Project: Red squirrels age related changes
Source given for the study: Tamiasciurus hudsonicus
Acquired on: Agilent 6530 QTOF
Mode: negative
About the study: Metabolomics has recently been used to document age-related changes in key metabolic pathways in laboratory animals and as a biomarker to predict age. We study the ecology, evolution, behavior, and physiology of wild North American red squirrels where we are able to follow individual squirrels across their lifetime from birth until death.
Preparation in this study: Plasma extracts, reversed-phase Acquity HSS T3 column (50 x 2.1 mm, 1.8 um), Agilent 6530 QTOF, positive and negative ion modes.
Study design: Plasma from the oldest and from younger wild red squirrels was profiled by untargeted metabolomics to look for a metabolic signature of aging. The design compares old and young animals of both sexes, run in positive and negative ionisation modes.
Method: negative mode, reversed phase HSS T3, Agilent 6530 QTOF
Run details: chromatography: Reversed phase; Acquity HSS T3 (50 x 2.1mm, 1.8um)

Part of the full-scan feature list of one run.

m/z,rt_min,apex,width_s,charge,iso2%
858.585,22.28,1.9e3,3,-,-
956.660,22.28,1.8e3,3,-,-
976.682,22.28,1.7e3,4,-,-
626.277,22.29,8.7e3,7,1,-
366.272,22.29,7.5e3,3,-,-
629.518,22.29,3.8e3,3,1,21
719.441,22.30,1.8e3,2,-,-
225.186,22.31,2.7e3,3,-,-
542.543,22.31,2.3e3,5,-,-
271.227,22.32,7.6e3,4,1,-
766.554,22.32,1.5e3,3,-,-
770.533,22.33,1.5e3,3,-,-
295.227,22.34,5.1e3,4,1,-
520.274,22.34,2.2e3,5,-,-
973.626,22.35,2.9e3,3,1,-
613.264,22.35,2.0e3,3,-,-
534.306,22.35,1.4e3,7,-,-
342.265,22.35,4.3e3,3,-,-
997.626,22.35,3.3e3,3,1,-
421.297,22.35,1.5e3,5,-,-
676.304,22.36,5.6e3,4,1,14
658.334,22.36,4.7e3,5,1,-
806.502,22.36,4.6e3,5,1,-
976.681,22.36,2.8e3,3,1,40
371.281,22.36,2.7e3,4,-,-
958.673,22.36,2.1e3,6,1,-
670.289,22.36,1.9e3,5,-,-
599.307,22.36,1.8e3,6,-,-
688.266,22.36,1.4e3,5,-,-
389.269,22.37,9.7e3,9,1,-
598.290,22.37,5.1e3,4,-,-
373.271,22.37,2.7e3,3,-,-
600.293,22.37,2.1e3,4,-,-
884.602,22.37,1.8e3,6,-,-
477.322,22.37,1.7e3,10,-,-
744.294,22.37,1.5e3,4,-,-
398.326,22.37,1.4e3,3,-,-
407.280,22.38,5.0e3,4,1,-
409.297,22.38,4.9e3,8,-,-
862.555,22.38,4.8e3,5,-,-
564.329,22.38,3.0e3,6,1,-
533.378,22.38,2.7e3,4,-,-
549.377,22.38,2.6e3,7,-,-
174.955,22.38,2.5e3,4,-,-
960.686,22.38,2.5e3,5,1,32
609.467,22.38,2.2e3,2,1,-
887.566,22.38,2.0e3,5,1,-
537.397,22.38,1.8e3,6,-,-
666.278,22.38,1.5e3,5,1,-
116.928,22.39,1.0e4,5,-,-
367.246,22.39,7.1e3,3,1,46
144.923,22.39,6.7e3,20,-,-
381.260,22.39,6.5e3,4,1,46
319.262,22.39,5.8e3,2,1,-
363.252,22.39,4.0e3,2,-,-
551.388,22.39,3.3e3,7,-,-
604.315,22.39,3.1e3,3,1,-
523.361,22.39,2.4e3,5,-,-
485.338,22.39,2.2e3,5,-,-
459.312,22.39,2.2e3,11,-,-
379.155,22.39,2.0e3,5,-,-
433.299,22.39,1.5e3,13,1,-
423.310,22.39,1.4e3,6,1,-
457.353,22.40,7.3e3,3,1,-
466.361,22.40,7.1e3,6,-,-
507.367,22.40,6.2e3,5,-,-
505.353,22.40,5.5e3,8,-,-
550.356,22.40,5.0e3,3,-,-
527.305,22.40,4.0e3,2,-,-
467.358,22.40,2.8e3,5,-,-
536.401,22.40,2.6e3,8,-,-
313.270,22.40,1.9e3,4,-,-
239.201,22.40,1.7e3,9,-,-
375.255,22.40,1.6e3,10,-,-
163.898,22.40,1.5e3,4,-,-
321.243,22.40,4.3e3,3,1,-
584.347,22.40,1.4e3,8,-,-
341.270,22.41,9.1e3,3,1,-
986.702,22.41,3.2e3,7,1,-
984.690,22.41,3.1e3,6,1,-
910.617,22.41,2.4e3,8,1,-
887.576,22.41,1.9e3,3,-,-
411.305,22.41,1.8e3,3,1,-
638.278,22.42,5.2e3,6,1,-
527.390,22.42,4.6e3,4,1,-
453.332,22.42,2.1e3,4,-,-
714.278,22.42,1.6e3,5,1,-
652.294,22.43,8.0e3,6,1,16
506.330,22.43,7.6e3,4,-,-
542.300,22.43,4.4e3,7,-,-
421.207,22.43,1.5e3,3,-,-
400.215,22.44,8.2e3,3,1,-
437.326,22.44,4.5e3,8,1,-
315.197,22.44,3.7e3,9,-,-
410.300,22.44,1.7e3,5,-,-
353.268,22.45,5.0e3,7,1,-
696.306,22.45,3.0e3,5,1,-
134.865,22.45,1.6e3,9,-,-
624.307,22.45,4.8e3,7,1,54
351.255,22.45,2.4e3,4,-,-
415.268,22.45,2.1e3,6,1,-
770.310,22.45,1.8e3,6,-,-
832.519,22.46,6.2e3,7,1,22
447.312,22.46,5.3e3,5,1,-
702.323,22.46,4.8e3,7,1,-
818.588,22.46,2.1e3,3,1,-
692.297,22.46,1.5e3,7,-,-
792.574,22.47,7.2e3,3,1,17
307.204,22.47,3.0e3,3,-,-
603.500,22.47,3.0e3,3,-,-
912.631,22.47,2.7e3,4,1,-
299.257,22.47,2.4e3,4,-,-
425.335,22.47,2.3e3,2,-,-
333.221,22.47,1.5e3,3,-,-
354.151,22.48,8.9e3,4,1,-
329.180,22.48,4.8e3,4,-,-
451.334,22.48,3.2e3,10,-,-
988.709,22.48,1.9e3,5,1,-
564.335,22.48,1.4e3,4,-,-
748.549,22.49,9.4e3,4,1,-
750.561,22.49,3.6e3,2,-,-
816.541,22.49,2.3e3,2,1,-
582.358,22.50,8.1e3,4,-,-
706.540,22.50,7.9e3,3,1,-
559.476,22.50,7.8e3,4,1,-
285.161,22.50,4.3e3,3,-,-
957.634,22.50,4.2e3,3,1,-
790.509,22.50,3.5e3,3,1,-
739.539,22.50,3.4e3,3,1,-
610.291,22.50,2.5e3,3,1,-
636.373,22.50,2.2e3,3,-,-
414.138,22.50,2.1e3,3,-,-
344.279,22.50,1.9e3,2,-,-
579.394,22.50,1.9e3,3,-,-
962.696,22.50,1.7e3,3,-,-
798.561,22.50,1.7e3,4,-,-
334.250,22.50,1.5e3,2,-,-
117.928,22.50,1.5e3,14,-,-
573.491,22.50,8.4e3,4,1,15
346.102,22.50,7.6e3,3,1,44
538.410,22.50,6.6e3,3,-,-
313.169,22.50,6.3e3,5,-,-
915.622,22.50,3.9e3,2,-,-
606.336,22.50,3.6e3,3,-,-
607.349,22.50,2.2e3,4,-,-
357.152,22.50,2.1e3,3,-,-
774.528,22.50,2.1e3,3,1,-
403.285,22.50,2.0e3,13,-,-
597.331,22.50,1.7e3,4,-,-
342.152,22.50,1.6e3,3,-,-
684.355,22.50,1.6e3,3,-,-
511.373,22.50,1.5e3,2,-,-
449.326,22.51,5.6e3,10,1,-
504.273,22.51,4.7e3,3,-,-
736.549,22.51,4.4e3,3,1,-
653.402,22.51,2.4e3,2,-,-
608.334,22.51,2.4e3,4,-,-
382.262,22.51,1.8e3,5,-,-
536.391,22.51,1.8e3,3,-,-
494.241,22.51,1.5e3,2,-,-
804.537,22.51,1.4e3,3,-,-
546.318,22.52,6.2e3,3,-,-
622.336,22.52,6.0e3,3,1,-
390.256,22.52,4.9e3,2,-,-
820.517,22.52,3.1e3,2,1,-
215.164,22.52,1.5e3,2,-,-
341.269,22.53,2.5e3,3,-,-
275.170,22.53,1.7e3,8,-,-
900.629,22.53,1.6e3,4,1,-
864.550,22.53,1.4e3,4,-,-
786.561,22.54,3.2e3,2,-,-
612.311,22.54,2.7e3,3,-,-
822.559,22.54,1.8e3,2,-,-
431.170,22.54,1.4e3,3,-,-
337.191,22.55,9.9e3,2,1,38
782.568,22.55,8.5e3,3,1,-
401.144,22.55,6.2e3,3,1,-
633.490,22.55,4.9e3,3,1,-
359.177,22.55,3.3e3,3,-,-
420.117,22.55,2.8e3,3,-,-
707.392,22.55,2.5e3,3,1,-
848.581,22.55,2.3e3,2,1,-
798.550,22.55,1.7e3,4,-,-
917.624,22.55,1.6e3,4,-,-
686.369,22.55,1.6e3,2,-,-
693.408,22.55,1.4e3,5,-,-
638.363,22.55,1.1e4,3,1,-
577.423,22.55,9.6e3,3,1,15
601.423,22.55,7.5e3,3,1,23
662.361,22.55,7.1e3,3,1,-
594.346,22.55,7.1e3,4,-,-
682.382,22.55,5.8e3,5,-,-
582.334,22.55,4.3e3,3,1,-
413.193,22.55,4.1e3,3,-,-
323.221,22.55,4.0e3,3,-,-
584.321,22.55,3.8e3,3,-,-
792.522,22.55,3.6e3,4,1,-
826.561,22.55,3.5e3,3,1,-
889.584,22.55,3.4e3,3,1,59
947.471,22.55,3.0e3,2,-,-
660.356,22.55,2.7e3,4,-,-
706.399,22.55,2.7e3,3,-,-
422.130,22.55,2.2e3,3,-,-
598.287,22.55,2.1e3,3,-,-
464.158,22.55,2.0e3,4,-,-
669.405,22.55,1.9e3,2,-,-
132.939,22.55,1.8e3,15,-,-
894.567,22.55,1.7e3,3,-,-
474.196,22.55,1.6e3,5,-,-
396.117,22.56,1.1e4,3,1,38
609.488,22.56,9.7e3,4,1,23
623.505,22.56,7.4e3,4,1,-
335.176,22.56,5.4e3,3,1,-
459.310,22.56,4.5e3,6,-,-
824.577,22.56,3.8e3,3,1,-
315.192,22.56,3.7e3,4,-,-
411.311,22.56,3.2e3,4,-,-
645.410,22.56,2.9e3,4,-,-
657.365,22.56,2.8e3,3,1,58
453.351,22.56,2.3e3,2,-,-
136.891,22.56,1.9e3,12,-,-
692.409,22.56,1.8e3,3,-,-
353.200,22.56,1.8e3,4,-,-
487.341,22.57,6.4e3,10,1,-
450.172,22.57,4.1e3,5,-,-
425.149,22.57,3.0e3,4,-,-
455.346,22.57,2.4e3,4,-,-
407.170,22.57,2.2e3,4,-,-
338.270,22.57,1.8e3,3,-,-
451.169,22.57,1.6e3,6,-,-
481.180,22.57,1.6e3,3,-,-
427.151,22.57,1.5e3,4,-,-
473.315,22.57,1.4e3,3,-,-
585.333,22.57,1.4e3,5,-,-
327.257,22.58,5.8e3,5,1,-
468.375,22.58,3.5e3,7,-,-
265.218,22.58,2.4e3,3,-,-
406.146,22.58,2.3e3,4,-,-
355.284,22.58,1.9e3,3,-,-
415.121,22.58,1.5e3,4,-,-
800.581,22.60,6.1e3,2,1,-
703.296,22.60,4.8e3,3,-,-
713.327,22.60,4.2e3,3,-,-
531.366,22.60,3.8e3,14,-,-
704.330,22.60,3.7e3,3,-,-
914.644,22.60,3.2e3,2,-,-
988.717,22.60,2.7e3,4,-,-
705.312,22.60,2.2e3,2,-,-
990.727,22.60,1.7e3,9,-,-
916.653,22.60,1.5e3,3,-,-
297.243,22.60,6.4e3,6,-,-
834.534,22.60,6.2e3,4,1,35
654.311,22.60,4.6e3,3,-,-
985.667,22.60,4.3e3,3,-,-
986.685,22.60,3.9e3,4,1,-
626.326,22.60,3.6e3,3,1,-
640.298,22.60,3.5e3,2,-,-
614.367,22.60,3.0e3,3,-,-
469.386,22.60,3.0e3,3,-,-
580.365,22.60,2.9e3,4,-,-
413.322,22.60,2.8e3,6,-,-
530.298,22.60,2.7e3,4,-,-
380.163,22.60,1.7e3,5,-,-
409.296,22.60,1.6e3,7,-,-
451.343,22.61,1.1e4,6,1,-
844.575,22.61,6.2e3,3,1,-
912.568,22.61,1.9e3,2,1,-
682.420,22.61,1.4e3,4,-,-
507.436,22.62,9.0e3,3,1,-
289.194,22.62,8.6e3,2,-,-
389.193,22.62,7.8e3,3,1,-
597.411,22.62,7.7e3,3,1,-
426.172,22.62,6.5e3,5,1,-
817.585,22.62,5.8e3,3,-,-
609.370,22.62,5.5e3,3,-,-
379.276,22.62,4.6e3,23,-,-
842.606,22.62,3.9e3,3,1,-
648.370,22.62,3.7e3,4,1,-
473.323,22.62,3.4e3,4,-,-
819.579,22.62,3.2e3,2,-,-
440.151,22.62,3.0e3,6,1,-
291.192,22.62,2.8e3,3,-,-
611.366,22.62,2.7e3,3,1,-
726.453,22.62,2.4e3,4,1,-
494.383,22.62,2.3e3,4,-,-
659.384,22.62,2.3e3,3,1,-
425.329,22.62,2.0e3,10,-,-
588.376,22.62,2.0e3,3,-,-
360.267,22.62,2.0e3,3,-,-
665.402,22.62,1.9e3,3,-,-
325.187,22.62,1.9e3,5,-,-
398.143,22.62,1.8e3,3,-,-
867.599,22.62,1.7e3,3,-,-
349.209,22.62,1.5e3,3,-,-
549.384,22.62,1.4e3,9,-,-
507.368,22.63,6.6e3,16,-,-
379.156,22.63,4.6e3,8,-,-
134.893,22.63,4.2e3,13,-,-
513.366,22.63,3.5e3,2,1,-
383.172,22.63,3.0e3,5,-,-
599.344,22.63,2.5e3,3,-,-
479.344,22.63,2.4e3,4,-,-
128.950,22.63,2.3e3,13,-,-
486.382,22.63,2.2e3,4,-,-
215.032,22.63,1.7e3,5,-,-
457.178,22.63,1.7e3,3,-,-
503.347,22.63,1.7e3,7,-,-
668.414,22.63,1.6e3,4,-,-
607.361,22.63,1.5e3,4,-,-
427.285,22.63,1.4e3,5,-,-
760.586,22.64,9.2e3,2,1,-
457.346,22.64,3.1e3,2,-,-
828.573,22.64,2.3e3,3,1,-
540.430,22.64,2.0e3,4,-,-
368.167,22.64,1.8e3,5,-,-
694.420,22.64,1.6e3,4,-,-
412.299,22.64,1.5e3,3,-,-
382.147,22.65,2.9e3,5,-,-
611.478,22.65,1.8e3,6,-,-
391.122,22.65,1.7e3,4,-,-
298.248,22.65,1.5e3,4,-,-
375.276,22.65,1.0e4,3,1,-
469.362,22.65,6.8e3,4,1,-
401.150,22.65,2.9e3,6,1,43
441.304,22.65,2.8e3,4,-,-
325.271,22.65,1.7e3,7,-,-
622.385,22.65,1.7e3,4,-,-
412.191,22.65,1.5e3,3,-,-
521.389,22.66,2.5e3,4,-,-
401.291,22.67,6.3e3,3,-,-
834.535,22.67,6.2e3,5,-,-
704.340,22.67,4.7e3,3,1,-
285.244,22.67,3.4e3,3,-,-
954.680,22.67,1.5e3,3,-,-
450.304,22.68,4.4e3,3,-,-
640.296,22.68,3.2e3,5,-,-
508.346,22.69,7.6e3,3,-,-
654.309,22.69,5.5e3,5,-,-
587.503,22.70,3.0e3,3,-,-
725.486,22.70,2.8e3,4,-,-
605.439,22.70,1.8e3,11,-,-
548.297,22.70,2.7e3,6,-,-
764.576,22.70,2.5e3,3,-,-
309.205,22.70,2.0e3,5,-,-
287.223,22.70,1.7e3,3,-,-
385.331,22.71,5.5e3,3,1,-
415.320,22.71,4.9e3,2,1,-
655.313,22.71,2.7e3,4,-,-
698.326,22.71,1.6e3,4,-,-
938.683,22.72,3.7e3,2,-,-
500.189,22.72,2.7e3,2,-,-
962.689,22.72,2.1e3,5,-,-
674.522,22.72,1.9e3,3,-,-
734.422,22.73,7.4e3,2,1,-
677.454,22.73,7.4e3,2,-,-
427.159,22.73,6.7e3,3,1,-
758.423,22.73,5.0e3,2,1,-
894.585,22.73,4.9e3,2,-,-
283.245,22.73,4.2e3,3,-,-
690.397,22.74,9.2e3,3,1,24
299.258,22.74,8.0e3,3,1,-
385.193,22.74,5.6e3,2,-,-
476.188,22.74,5.6e3,3,1,-
714.396,22.74,5.5e3,3,-,-
967.649,22.74,4.8e3,3,1,87
991.640,22.74,3.7e3,2,-,-
446.135,22.74,2.9e3,3,-,-
966.676,22.74,2.6e3,5,-,-
490.163,22.74,2.6e3,5,1,-
955.674,22.74,2.3e3,3,-,-
942.675,22.74,1.7e3,4,-,-
638.501,22.74,1.6e3,4,-,-
986.700,22.74,1.6e3,7,-,-
989.703,22.74,1.4e3,4,-,-
395.314,22.75,1.1e4,3,1,-
710.421,22.75,8.9e3,3,1,25
650.522,22.75,5.6e3,4,1,-
943.640,22.75,5.0e3,3,1,94
697.443,22.75,4.1e3,3,1,-
931.671,22.75,2.9e3,3,-,-
724.402,22.75,2.4e3,3,-,-
460.124,22.75,2.1e3,2,-,-
499.332,22.75,2.0e3,3,-,-
971.602,22.75,2.0e3,2,-,-
685.403,22.75,2.0e3,4,-,-
425.148,22.75,2.0e3,3,-,-
549.384,22.75,1.7e3,4,-,-
533.384,22.75,8.7e3,5,1,-
461.327,22.75,8.2e3,27,-,-
513.411,22.75,8.0e3,4,1,-
479.341,22.75,7.7e3,3,-,-
487.339,22.75,7.3e3,6,1,-
437.341,22.75,7.2e3,4,1,-
673.443,22.75,7.2e3,3,-,-
407.316,22.75,6.7e3,4,1,-
919.631,22.75,5.9e3,3,-,-
193.857,22.75,5.8e3,3,-,-
435.317,22.75,5.1e3,3,-,-
475.343,22.75,4.9e3,4,1,-
477.351,22.75,4.8e3,5,-,-
